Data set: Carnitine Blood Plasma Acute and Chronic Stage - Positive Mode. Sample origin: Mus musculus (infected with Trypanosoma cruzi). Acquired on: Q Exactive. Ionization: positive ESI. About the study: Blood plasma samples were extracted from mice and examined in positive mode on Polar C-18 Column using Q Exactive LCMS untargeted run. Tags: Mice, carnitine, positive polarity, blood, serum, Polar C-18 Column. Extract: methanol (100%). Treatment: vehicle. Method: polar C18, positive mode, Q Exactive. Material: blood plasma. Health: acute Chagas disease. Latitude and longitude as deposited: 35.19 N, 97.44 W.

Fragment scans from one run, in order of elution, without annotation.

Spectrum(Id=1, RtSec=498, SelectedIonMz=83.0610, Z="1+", data=[
    (55.3389,5),
    (56.0502,55),
    (66.3615,5),
    (71.2044,20),
    (83.0610,100)
])

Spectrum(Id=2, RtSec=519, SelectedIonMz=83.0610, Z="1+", data=[
    (50.5502,5),
    (56.0503,97),
    (60.1391,4),
    (63.9012,6),
    (69.4941,42),
    (69.4982,22),
    (83.0609,100)
])

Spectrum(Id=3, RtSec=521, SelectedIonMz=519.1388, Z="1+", data=[
    (73.0474,34),
    (91.0578,54),
    (114.0737,18),
    (149.0452,32),
    (167.0556,44),
    (190.0717,8),
    (225.0437,8),
    (227.0212,5),
    (266.9982,16),
    (281.0507,19),
    (283.0301,33),
    (299.0614,100),
    (344.9755,29),
    (415.0376,19)
])

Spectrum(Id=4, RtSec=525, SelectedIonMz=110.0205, data=[
    (68.0501,3),
    (69.0454,15),
    (72.9376,5),
    (77.9993,13),
    (82.0657,3),
    (83.0608,3),
    (87.0045,100),
    (90.9482,4),
    (93.0453,4),
    (96.0097,12),
    (98.0139,8),
    (99.0141,3),
    (110.0203,16)
])

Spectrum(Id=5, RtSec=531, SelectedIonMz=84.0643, data=[
    (56.0503,100),
    (57.0536,14)
])

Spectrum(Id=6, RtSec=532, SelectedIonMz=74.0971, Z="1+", data=[
    (56.0502,13),
    (57.0343,4),
    (74.0970,100)
])

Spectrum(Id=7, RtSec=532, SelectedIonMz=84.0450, data=[
    (56.0503,20),
    (57.0536,3),
    (84.0449,100)
])

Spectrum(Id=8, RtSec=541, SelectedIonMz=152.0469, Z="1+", data=[
    (69.9938,2),
    (78.9994,7),
    (88.0048,81),
    (97.0100,34),
    (100.0147,6),
    (110.0717,4),
    (111.0205,100),
    (115.9644,28),
    (116.9725,5),
    (120.0257,4),
    (124.0872,2),
    (133.9748,13),
    (138.9802,7),
    (139.9881,2)
])

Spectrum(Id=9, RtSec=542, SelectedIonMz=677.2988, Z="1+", data=[
    (86.0969,9),
    (124.9998,3),
    (181.0267,3),
    (184.0739,31),
    (185.0768,8),
    (186.0788,2),
    (362.6971,2),
    (409.1743,91),
    (425.4877,2),
    (471.1292,3),
    (621.2341,16),
    (677.2970,100)
])

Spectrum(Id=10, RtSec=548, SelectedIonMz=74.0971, data=[
    (56.0503,13),
    (57.0343,2),
    (57.0706,1),
    (74.0971,100)
])

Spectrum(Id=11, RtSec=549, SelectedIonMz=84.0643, data=[
    (56.0503,100),
    (57.0536,48),
    (67.0550,2)
])

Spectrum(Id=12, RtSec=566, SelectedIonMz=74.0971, data=[
    (56.0502,16),
    (57.0343,2),
    (57.0706,1),
    (74.0970,100)
])

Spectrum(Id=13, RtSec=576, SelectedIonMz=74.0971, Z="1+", data=[
    (56.0503,16),
    (57.0342,2),
    (57.0706,1),
    (74.0970,100)
])

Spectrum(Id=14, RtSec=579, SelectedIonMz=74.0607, data=[
    (56.0503,17),
    (57.0343,2),
    (57.0707,1),
    (74.0607,100)
])

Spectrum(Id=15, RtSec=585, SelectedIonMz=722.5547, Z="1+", data=[
    (67.0548,7),
    (67.9085,3),
    (125.0001,5),
    (146.9822,28),
    (184.0733,29),
    (185.0760,5),
    (239.1750,4),
    (598.4915,31),
    (706.0301,5),
    (722.5564,100)
])

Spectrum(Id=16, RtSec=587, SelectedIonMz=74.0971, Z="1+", data=[
    (56.0503,15),
    (57.0343,1),
    (57.0706,1),
    (74.0970,100)
])

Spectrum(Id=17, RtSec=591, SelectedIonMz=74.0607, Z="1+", data=[
    (56.0502,19),
    (57.0343,2),
    (57.0706,1),
    (74.0607,100)
])

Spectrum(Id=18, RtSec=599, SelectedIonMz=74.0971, data=[
    (56.0503,17),
    (57.0343,1),
    (57.0706,1),
    (74.0970,100)
])

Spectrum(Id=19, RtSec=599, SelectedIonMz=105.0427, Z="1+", data=[
    (54.0347,3),
    (55.0188,29),
    (60.0815,4),
    (61.0848,3),
    (64.0189,100),
    (70.8818,3),
    (87.0559,3),
    (95.0494,4),
    (105.0451,85)
])

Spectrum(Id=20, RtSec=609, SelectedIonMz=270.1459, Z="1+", data=[
    (57.0705,16),
    (60.9194,10),
    (70.0656,14),
    (104.0442,11),
    (229.1224,12),
    (229.2355,20),
    (270.1460,100)
])

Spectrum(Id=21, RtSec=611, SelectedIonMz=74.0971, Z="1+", data=[
    (56.0502,21),
    (57.0343,2),
    (57.0706,1),
    (74.0970,100)
])

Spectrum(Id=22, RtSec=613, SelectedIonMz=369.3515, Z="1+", data=[
    (67.0549,19),
    (69.0705,19),
    (81.0704,45),
    (83.0860,15),
    (93.0705,19),
    (95.0859,41),
    (105.0703,23),
    (107.0860,20),
    (109.1015,35),
    (119.0858,21),
    (135.1169,24),
    (147.1169,51),
    (161.1324,38),
    (369.3503,100)
])

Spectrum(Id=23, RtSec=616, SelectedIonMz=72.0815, data=[
    (53.0394,1),
    (54.0346,1),
    (55.0186,3),
    (55.0550,24),
    (56.0502,1),
    (57.0581,10),
    (70.0657,1),
    (72.0814,100)
])

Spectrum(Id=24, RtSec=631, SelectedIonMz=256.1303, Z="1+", data=[
    (57.0706,14),
    (69.0706,10),
    (81.0455,10),
    (81.0705,12),
    (89.0603,10),
    (95.0860,15),
    (122.0714,12),
    (134.0713,13),
    (147.0667,10),
    (161.0820,14),
    (214.1090,17),
    (215.1041,16),
    (239.1493,16),
    (256.1296,100)
])

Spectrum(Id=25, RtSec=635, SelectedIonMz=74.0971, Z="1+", data=[
    (56.0502,19),
    (57.0342,2),
    (57.0455,1),
    (57.0706,1),
    (58.0658,1),
    (59.0736,1),
    (74.0970,100)
])

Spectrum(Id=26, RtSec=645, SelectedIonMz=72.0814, data=[
    (53.0394,1),
    (54.0346,1),
    (55.0186,5),
    (55.0550,24),
    (56.0502,2),
    (57.0580,9),
    (70.0657,1),
    (72.0814,100)
])

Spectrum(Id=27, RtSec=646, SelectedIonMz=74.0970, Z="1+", data=[
    (56.0502,17),
    (57.0343,2),
    (58.0659,1),
    (59.0736,1),
    (74.0970,100)
])

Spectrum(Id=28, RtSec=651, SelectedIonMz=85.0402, data=[
    (56.0502,6),
    (57.0454,9),
    (58.0659,65),
    (68.0501,100),
    (85.0401,85)
])

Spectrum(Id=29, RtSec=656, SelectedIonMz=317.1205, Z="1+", data=[
    (70.0657,2),
    (73.0287,2),
    (80.9485,5),
    (142.9327,3),
    (208.9089,2),
    (317.1203,100)
])

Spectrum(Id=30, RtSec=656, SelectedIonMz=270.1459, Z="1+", data=[
    (57.0705,11),
    (67.0296,10),
    (120.0559,7),
    (122.0714,12),
    (134.0715,10),
    (147.0662,8),
    (149.0823,9),
    (187.0979,9),
    (190.1087,15),
    (228.1248,11),
    (229.1196,14),
    (229.2348,9),
    (230.1286,9),
    (270.1469,100)
])
